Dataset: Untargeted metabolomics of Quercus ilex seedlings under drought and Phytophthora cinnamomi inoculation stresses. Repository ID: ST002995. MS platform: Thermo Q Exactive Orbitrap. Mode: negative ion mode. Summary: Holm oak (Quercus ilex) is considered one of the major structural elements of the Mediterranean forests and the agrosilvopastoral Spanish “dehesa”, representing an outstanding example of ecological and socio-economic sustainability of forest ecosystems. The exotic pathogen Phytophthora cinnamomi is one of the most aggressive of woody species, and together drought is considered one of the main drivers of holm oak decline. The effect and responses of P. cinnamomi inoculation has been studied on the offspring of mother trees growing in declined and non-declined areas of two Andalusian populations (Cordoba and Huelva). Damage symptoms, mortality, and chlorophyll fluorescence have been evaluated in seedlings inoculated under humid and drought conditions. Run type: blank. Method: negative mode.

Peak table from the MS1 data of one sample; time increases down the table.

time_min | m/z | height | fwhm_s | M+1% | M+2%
9.71 | 91.0036 | 3.1e6 | 6 | - | -
9.71 | 585.2851 | 2.7e5 | 3 | 54 | -
9.72 | 215.9935 | 1.7e5 | 3 | - | -
9.73 | 112.9895 | 2.7e6 | 10 | - | -
9.73 | 248.9736 | 2.3e5 | 4 | - | -
9.73 | 530.8659 | 1.5e5 | 39 | - | -
9.73 | 298.1561 | 1.0e6 | 3 | 10 | -
9.74 | 112.4045 | 1.8e5 | 10 | - | -
9.74 | 113.5708 | 2.0e5 | 83 | - | -
9.76 | 112.4184 | 9.8e5 | 2 | - | -
9.76 | 78.9589 | 1.7e6 | 3 | - | -
9.76 | 317.1391 | 1.8e5 | 2 | - | -
9.77 | 144.9233 | 3.2e6 | 9 | - | -
9.77 | 388.8778 | 2.0e5 | 27 | - | -
9.77 | 112.4192 | 1.3e6 | 4 | - | -
9.78 | 260.9018 | 2.3e5 | 126 | - | -
9.79 | 131.9442 | 1.5e6 | 13 | - | -
9.79 | 112.4179 | 6.4e5 | 2 | - | -
9.79 | 249.0775 | 1.5e5 | 4 | - | -
9.79 | 713.2783 | 2.2e5 | 2 | - | -
9.79 | 599.2856 | 1.7e5 | 2 | - | -
9.80 | 625.2414 | 2.3e5 | 3 | - | -
9.80 | 383.2225 | 2.2e5 | 2 | - | -
9.80 | 113.5566 | 1.3e6 | 1 | - | -
9.80 | 511.2484 | 4.8e5 | 3 | 37 | -
9.81 | 250.1447 | 1.8e6 | 3 | 19 | -
9.81 | 387.1143 | 1.7e5 | 8 | - | -
9.81 | 233.9476 | 1.5e5 | 29 | - | -
9.81 | 102.9567 | 1.5e6 | 10 | - | -
9.81 | 113.5560 | 1.2e6 | 2 | - | -
9.81 | 814.7906 | 1.6e5 | 10 | - | -
9.82 | 144.9233 | 3.2e6 | 8 | - | -
9.82 | 113.0242 | 6.5e5 | 2 | - | -
9.82 | 112.9454 | 3.7e5 | 2 | - | -
9.82 | 315.2538 | 4.5e5 | 3 | - | -
9.82 | 112.9595 | 2.1e5 | 11 | - | -
9.82 | 96.9709 | 1.8e5 | 12 | - | -
9.82 | 215.9936 | 1.6e5 | 3 | - | -
9.83 | 113.1534 | 2.4e5 | 4 | - | -
9.83 | 113.0115 | 2.3e5 | 13 | - | -
9.83 | 113.5566 | 1.2e6 | 4 | - | -
9.84 | 91.0036 | 3.4e6 | 17 | 3 | -
9.84 | 112.4195 | 1.1e6 | 3 | - | -
9.84 | 118.9266 | 5.5e5 | 20 | - | -
9.84 | 333.9379 | 2.2e5 | 92 | - | -
9.84 | 470.8818 | 1.8e5 | 7 | - | -
9.84 | 234.0641 | 1.6e5 | 22 | - | -
9.85 | 248.9736 | 2.3e5 | 4 | - | -
9.86 | 165.0406 | 2.4e5 | 3 | - | -
9.86 | 271.2278 | 3.1e5 | 6 | - | -
9.88 | 191.9461 | 2.3e5 | 55 | - | -
9.88 | 117.9191 | 2.3e5 | 159 | - | -
9.89 | 131.9442 | 1.6e6 | 3 | - | -
9.90 | 100.9365 | 2.1e5 | 5 | - | -
9.90 | 276.1604 | 2.0e5 | 2 | - | -
9.92 | 112.4185 | 1.0e6 | 2 | - | -
9.92 | 113.5566 | 9.8e5 | 2 | - | -
9.92 | 492.3541 | 6.6e5 | 3 | 27 | -
9.92 | 280.8980 | 4.6e5 | 61 | - | -
9.92 | 266.1514 | 1.8e5 | 5 | - | -
9.92 | 560.3409 | 1.6e5 | 2 | - | -
9.93 | 342.8723 | 4.8e5 | 105 | - | -
9.93 | 399.2536 | 1.9e5 | 2 | - | -
9.94 | 113.5540 | 7.8e5 | 3 | - | -
9.94 | 113.0122 | 2.3e5 | 13 | - | -
9.94 | 365.1400 | 1.1e6 | 5 | 21 | -
9.94 | 433.1276 | 4.4e5 | 6 | 24 | -
9.94 | 112.9957 | 3.5e5 | 2 | - | -
9.95 | 113.5557 | 1.6e6 | 2 | - | -
9.95 | 112.4195 | 1.6e6 | 3 | - | -
9.95 | 450.3588 | 7.8e5 | 2 | 30 | -
9.95 | 112.9719 | 3.7e5 | 3 | - | -
9.95 | 295.2273 | 2.5e5 | 3 | - | -
9.95 | 236.9081 | 1.6e5 | 10 | - | -
9.95 | 247.1133 | 1.6e5 | 5 | - | -
9.95 | 250.8282 | 1.6e5 | 7 | - | -
9.95 | 501.1154 | 2.2e5 | 9 | - | -
9.96 | 266.9188 | 2.5e6 | 227 | - | -
9.96 | 99.9257 | 1.1e6 | 5 | - | -
9.96 | 264.9244 | 1.8e5 | 108 | - | -
9.96 | 112.9812 | 2.7e6 | 3 | - | -
9.96 | 248.9732 | 2.4e5 | 2 | - | -
9.96 | 396.8662 | 1.5e5 | 15 | - | -
9.97 | 113.5568 | 1.1e6 | 1 | - | -
9.98 | 600.8301 | 1.6e5 | 23 | - | -
9.99 | 112.4194 | 1.5e6 | 5 | - | -
9.99 | 113.0257 | 3.0e5 | 2 | - | -
9.99 | 240.9286 | 2.4e5 | 67 | - | -
10.00 | 410.8598 | 3.1e5 | 105 | - | -
10.01 | 309.1528 | 3.0e5 | 9 | - | -
10.01 | 415.3174 | 3.3e5 | 2 | - | -
10.02 | 144.9233 | 3.4e6 | 7 | - | -
10.03 | 113.5556 | 1.6e6 | 5 | - | -
10.04 | 113.5539 | 4.6e5 | 3 | - | -
10.06 | 112.4201 | 1.3e6 | 2 | - | -
10.06 | 99.9257 | 1.1e6 | 5 | - | -
10.06 | 113.0258 | 2.9e5 | 2 | - | -
10.06 | 416.3379 | 2.1e5 | 2 | - | -
10.06 | 131.9442 | 1.7e6 | 10 | - | -
10.06 | 112.9467 | 3.6e5 | 1 | - | -
